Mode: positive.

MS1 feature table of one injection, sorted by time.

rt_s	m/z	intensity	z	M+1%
918	620.616	4.2e1	-	-
918	520.502	3.0e1	-	-
918	559.143	2.8e1	-	-
918	588.561	2.2e1	-	-
918	470.483	1.9e1	-	-
918	140.967	1.6e1	-	-
918	617.590	1.4e1	-	-
918	666.718	1.1e1	-	-
919	313.917	1.9e1	-	-
919	509.503	1.6e1	-	-
919	115.971	4.9e1	-	-
919	538.545	4.3e1	-	-
919	522.512	3.5e1	-	-
919	553.570	3.1e1	-	-
919	572.530	2.1e1	-	-
919	570.481	1.5e1	-	-
919	631.606	1.4e1	-	-
920	606.608	3.5e1	-	-
920	101.016	3.3e1	-	-
920	575.552	1.5e1	-	-
920	540.454	1.2e1	-	-
920	158.983	9.7e0	-	-
920	144.991	5.9e1	-	-
920	633.617	1.7e1	-	-
921	338.351	2.8e1	-	-
921	560.528	2.5e1	-	-
921	591.280	1.6e1	-	-
921	635.648	1.6e1	-	-
921	485.288	1.5e1	-	-
921	540.557	4.1e1	-	-
921	284.921	3.9e1	-	-
921	593.594	1.8e1	-	-
921	549.523	1.8e1	-	-
921	556.580	1.7e1	-	-
921	542.569	1.6e1	-	-
921	528.557	1.5e1	-	-
921	928.262	1.5e1	-	-
922	538.537	4.1e1	-	-
922	273.172	1.4e1	-	-
922	612.671	1.4e1	-	-
922	629.602	1.3e1	-	-
922	466.444	1.1e1	-	-
922	274.908	1.0e1	-	-
922	113.519	9.1e0	-	-
922	186.989	4.9e1	-	-
922	618.614	3.4e1	-	-
922	512.525	2.6e1	-	-
922	586.544	2.0e1	-	-
922	498.512	2.0e1	-	-
922	595.618	1.7e1	-	-
923	548.525	4.4e1	-	-
923	552.562	4.1e1	-	-
923	608.623	4.1e1	-	-
923	592.591	3.7e1	-	-
923	494.490	2.0e1	-	-
923	102.134	1.7e1	-	-
923	225.002	1.4e1	-	-
923	317.295	3.3e1	-	-
923	634.634	3.2e1	-	-
923	480.475	2.5e1	-	-
923	663.669	2.2e1	-	-
923	661.659	1.5e1	-	-
924	620.629	3.9e1	-	-
924	574.551	3.2e1	-	-
924	565.556	2.5e1	-	-
924	365.121	1.0e1	-	-
924	113.970	9.4e0	-	-
924	109.523	8.9e0	-	-
924	522.520	4.4e1	-	-
924	604.599	3.9e1	-	-
924	539.555	2.6e1	-	-
924	628.573	1.8e1	-	-
924	612.565	1.3e1	-	-
925	576.562	3.5e1	-	-
925	555.574	2.0e1	-	-
925	256.918	1.9e1	-	-
925	587.545	1.5e1	-	-
925	650.665	3.5e1	-	-
925	610.633	3.0e1	-	-
925	596.625	2.7e1	-	-
925	702.690	1.8e1	-	-
925	570.606	1.4e1	-	-
926	579.580	2.9e1	-	-
926	508.496	2.7e1	-	-
926	580.593	4.2e1	-	-
926	632.630	2.7e1	-	-
926	142.999	2.1e1	-	-
926	658.649	1.9e1	-	-
926	598.528	1.7e1	-	-
926	637.666	1.5e1	-	-
926	704.705	1.4e1	-	-
926	637.313	1.2e1	-	-
926	653.615	9.1e0	-	-
927	566.579	4.2e1	-	-
927	618.599	3.6e1	-	-
927	556.592	1.4e1	-	-
927	100.016	5.8e1	-	-
927	578.576	4.9e1	-	-
927	186.989	4.4e1	-	-
927	524.524	4.3e1	-	-
927	145.961	3.9e1	-	-
927	537.525	2.4e1	-	-
927	484.481	2.0e1	-	-
927	514.541	1.6e1	-	-
927	182.199	1.5e1	-	-
928	604.587	4.5e1	-	-
928	660.651	2.7e1	-	-
928	136.030	1.0e1	-	-
928	507.286	5.8e1	-	-
928	550.544	5.6e1	-	-
928	534.514	3.2e1	-	-
928	650.656	2.8e1	-	-
928	662.670	2.8e1	-	-
928	660.640	2.8e1	-	-
928	117.967	2.3e1	-	-
928	286.919	1.9e1	-	-
929	522.511	3.8e1	-	-
929	560.528	2.8e1	-	-
929	165.998	2.8e1	-	-
929	569.593	1.2e1	-	-
929	562.542	4.8e1	-	-
929	548.532	3.9e1	-	-
929	602.590	2.5e1	-	-
929	616.589	2.1e1	-	-
929	572.537	2.1e1	-	-
929	690.701	2.1e1	-	-
929	142.994	2.0e1	-	-
929	583.608	1.5e1	-	-
930	604.583	3.5e1	-	-
930	146.988	3.3e1	-	-
930	498.508	2.6e1	-	-
930	603.573	2.5e1	-	-
930	586.559	2.4e1	-	-
930	484.505	2.0e1	-	-
930	535.513	1.7e1	-	-
930	102.135	1.4e1	-	-
931	552.555	4.7e1	-	-
931	510.513	4.1e1	-	-
931	512.529	3.8e1	-	-
931	632.621	3.2e1	-	-
931	616.603	3.0e1	-	-
931	565.565	2.8e1	-	-
931	575.545	2.0e1	-	-
931	561.528	1.9e1	-	-
931	637.653	1.7e1	-	-
931	157.000	9.8e0	-	-
931	536.526	5.6e1	-	-
931	644.636	2.6e1	-	-
931	700.688	1.8e1	-	-
931	114.018	1.3e1	-	-
932	592.587	4.3e1	-	-
932	580.594	4.2e1	-	-
932	526.546	3.5e1	-	-
932	704.723	1.7e1	-	-
932	468.456	1.3e1	-	-
932	105.962	1.0e1	-	-
932	620.621	5.2e1	-	-
932	582.596	3.3e1	-	-
932	567.571	3.1e1	-	-
932	607.613	2.2e1	-	-
932	103.964	1.5e1	-	-
932	100.963	1.3e1	-	-
933	594.607	4.3e1	-	-
933	660.655	2.7e1	-	-
933	579.582	2.6e1	-	-
933	595.596	2.2e1	-	-
933	566.584	5.5e1	-	-
933	538.543	5.3e1	1	48
933	596.615	3.9e1	-	-
933	604.594	3.6e1	-	-
933	586.550	2.1e1	-	-
933	478.440	1.4e1	-	-
933	583.625	1.2e1	-	-
933	314.286	1.2e1	-	-
933	732.738	1.2e1	-	-
934	576.561	4.9e1	-	-
934	634.639	4.0e1	-	-
934	482.483	2.5e1	-	-
934	623.645	2.1e1	-	-
934	528.562	2.0e1	-	-
934	565.561	3.0e1	-	-
934	588.563	3.0e1	-	-
934	496.495	2.6e1	-	-
934	658.630	2.6e1	-	-
934	506.489	2.5e1	-	-
934	637.663	2.0e1	-	-
934	570.490	1.6e1	-	-
935	554.572	4.9e1	-	-
935	599.538	1.1e1	-	-
935	692.710	1.8e1	-	-
935	101.965	1.0e1	-	-
936	110.026	1.1e1	-	-
936	534.513	3.4e1	-	-
936	546.514	2.7e1	-	-
936	484.492	2.5e1	-	-
936	581.598	2.4e1	-	-
937	608.613	4.7e1	1	48
937	522.516	3.4e1	-	-
937	563.548	1.9e1	-	-
937	659.631	1.6e1	-	-
